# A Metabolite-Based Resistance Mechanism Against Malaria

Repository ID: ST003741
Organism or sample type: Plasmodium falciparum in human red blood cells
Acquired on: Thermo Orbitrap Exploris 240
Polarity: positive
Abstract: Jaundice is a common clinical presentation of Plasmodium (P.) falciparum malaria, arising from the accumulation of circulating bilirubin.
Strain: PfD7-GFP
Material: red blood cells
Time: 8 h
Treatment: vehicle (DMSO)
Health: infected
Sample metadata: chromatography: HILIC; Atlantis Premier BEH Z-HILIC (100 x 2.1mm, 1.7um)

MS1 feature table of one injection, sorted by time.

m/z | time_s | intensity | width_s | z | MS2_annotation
74.0963 | 2 | 1.3e7 | 3 | 1 |
74.0963 | 3 | 5.4e6 | 3 | 1 |
74.0963 | 16 | 1.8e6 | 5 | - |
74.0963 | 18 | 1.9e6 | 6 | - |
74.0963 | 20 | 1.9e6 | 3 | - |
74.0963 | 22 | 1.9e6 | 12 | - |
74.0963 | 43 | 2.1e6 | 18 | - |
647.4578 | 43 | 1.7e6 | 6 | 1 |
708.5105 | 43 | 1.6e6 | 5 | 1 |
680.4792 | 43 | 6.4e5 | 5 | 1 |
350.3260 | 45 | 3.5e6 | 5 | 1 |
333.2995 | 45 | 9.2e5 | 5 | 1 |
60.0443 | 45 | 8.1e5 | 14 | - |
530.3469 | 45 | 8.1e5 | 6 | 1 | C31H48NO6+
378.3573 | 45 | 7.6e5 | 5 | 1 |
336.3104 | 46 | 6.7e5 | 6 | 1 | C18H42NO4+
460.2688 | 47 | 1.2e6 | 6 | 1 |
432.2375 | 47 | 9.6e5 | 5 | 1 |
294.2271 | 47 | 7.9e5 | 5 | 1 |
347.1597 | 49 | 1.4e6 | 6 | 1 | C18H23N2O5+
228.1955 | 49 | 6.1e5 | 6 | 1 | C13H26NO2+
166.0860 | 50 | 3.1e6 | 5 | 1 | C9H12NO2+
212.0915 | 51 | 2.0e6 | 4 | 1 | C10H14NO4+
309.2268 | 51 | 1.8e6 | 4 | 1 | C15H33O6+
251.1850 | 51 | 3.2e6 | 5 | 1 |
196.0965 | 51 | 1.2e6 | 5 | - | C10H14NO3+
428.3728 | 52 | 7.6e6 | 5 | 1 |
315.1335 | 52 | 6.0e6 | 5 | 1 | C17H19N2O4+
256.1177 | 52 | 3.2e6 | 4 | - |
224.0914 | 52 | 8.7e5 | 4 | - | C11H14NO4+
426.3573 | 53 | 8.5e6 | 5 | 1 | C25H48NO4+
400.3416 | 53 | 7.5e6 | 4 | 1 | C23H46NO4+
333.1441 | 53 | 2.3e6 | 4 | 1 | C17H21N2O5+
424.3416 | 53 | 1.7e6 | 4 | 1 | C25H46NO4+
414.3573 | 53 | 1.4e6 | 5 | 1 | CAR 17:0, C24H47NO4 [M+H]+
301.1179 | 53 | 1.4e6 | 4 | - | C16H17N2O4+
393.1652 | 53 | 7.5e5 | 4 | - |
386.3260 | 53 | 6.3e5 | 4 | - | C22H44NO4+
615.1788 | 54 | 2.8e6 | 4 | 1 |
361.1390 | 54 | 2.1e6 | 5 | 1 |
564.3582 | 54 | 1.5e6 | 3 | - | C24H50O13 [M+NH4]+
608.3843 | 54 | 1.2e6 | 4 | - | C26H54O14 [M+NH4]+
130.1584 | 54 | 1.1e6 | 4 | - |
652.4105 | 54 | 1.0e6 | 4 | - |
214.2527 | 54 | 1.0e6 | 5 | - | C14H32N+
372.3103 | 54 | 6.5e5 | 4 | - |
401.2614 | 54 | 6.4e5 | 5 | 2 |
195.1225 | 55 | 2.4e7 | 3 | 1 |
239.1487 | 55 | 1.2e7 | 3 | 1 |
300.2013 | 55 | 6.9e6 | 3 | - |
496.3392 | 55 | 5.9e6 | 3 | 1 | LPC 16:0, C24H50NO7P [M+H]+
256.1752 | 55 | 4.5e6 | 3 | - |
529.3987 | 55 | 3.6e6 | 3 | 1 |
344.2275 | 55 | 3.5e6 | 4 | - |
466.3286 | 55 | 3.3e6 | 3 | - |
114.0912 | 55 | 3.1e6 | 5 | - |
524.3704 | 55 | 2.6e6 | 3 | 1 | LPC 18:0, C26H54NO7P [M+H]+
388.2537 | 55 | 2.5e6 | 4 | - |
283.1748 | 55 | 2.4e6 | 3 | - |
432.2798 | 55 | 2.3e6 | 4 | - |
476.3060 | 55 | 1.8e6 | 4 | - |
480.3443 | 55 | 1.8e6 | 3 | 1 | C24H51NO6P+
212.1490 | 55 | 1.6e6 | 3 | - |
520.3313 | 55 | 1.5e6 | 3 | - |
186.2214 | 55 | 1.4e6 | 4 | - |
482.3601 | 55 | 1.2e6 | 3 | - |
198.0758 | 55 | 1.2e6 | 4 | - |
452.3130 | 55 | 1.2e6 | 3 | - |
261.1306 | 55 | 1.1e6 | 5 | - |
277.1045 | 55 | 1.0e6 | 5 | - |
200.2370 | 55 | 9.1e5 | 4 | - | C13H30N+
246.1697 | 55 | 8.4e5 | 3 | - |
522.3548 | 55 | 8.3e5 | 3 | - |
258.0969 | 55 | 7.5e5 | 4 | - |
628.3818 | 55 | 7.4e5 | 5 | 2 |
606.3690 | 55 | 7.2e5 | 5 | 2 |
562.3427 | 55 | 7.1e5 | 5 | 2 |
468.3442 | 55 | 7.1e5 | 3 | - |
584.3557 | 55 | 7.0e5 | 4 | 2 |
240.1803 | 56 | 9.3e5 | 11 | - |
184.9853 | 56 | 7.4e5 | 6 | - |
111.0915 | 57 | 1.2e6 | 5 | - |
194.1173 | 57 | 8.1e5 | 5 | - |
182.0809 | 60 | 1.9e6 | 10 | 1 | C9H12NO3+
150.0548 | 60 | 1.2e6 | 10 | 1 | C8H8NO2+
74.0963 | 62 | 3.1e6 | 3 | - |
79.0210 | 63 | 8.9e5 | 3 | - |
74.0963 | 67 | 4.9e6 | 6 | - |
79.0210 | 68 | 1.0e7 | 4 | - |
111.0915 | 69 | 8.0e5 | 5 | - | C6H11N2+
79.0210 | 70 | 9.5e6 | 4 | 1 |
74.0963 | 70 | 4.6e6 | 4 | - |
111.0915 | 72 | 9.3e5 | 4 | - | C6H11N2+
79.0211 | 73 | 1.4e7 | 4 | 1 |
79.0211 | 75 | 1.6e7 | 6 | - |
74.0963 | 75 | 5.4e6 | 9 | - |
79.0210 | 76 | 1.7e7 | 6 | - |
74.0963 | 82 | 5.4e6 | 6 | - |
74.0963 | 83 | 5.6e6 | 9 | - |
332.3308 | 83 | 4.2e6 | 296 | 1 | C23H42N [M]+
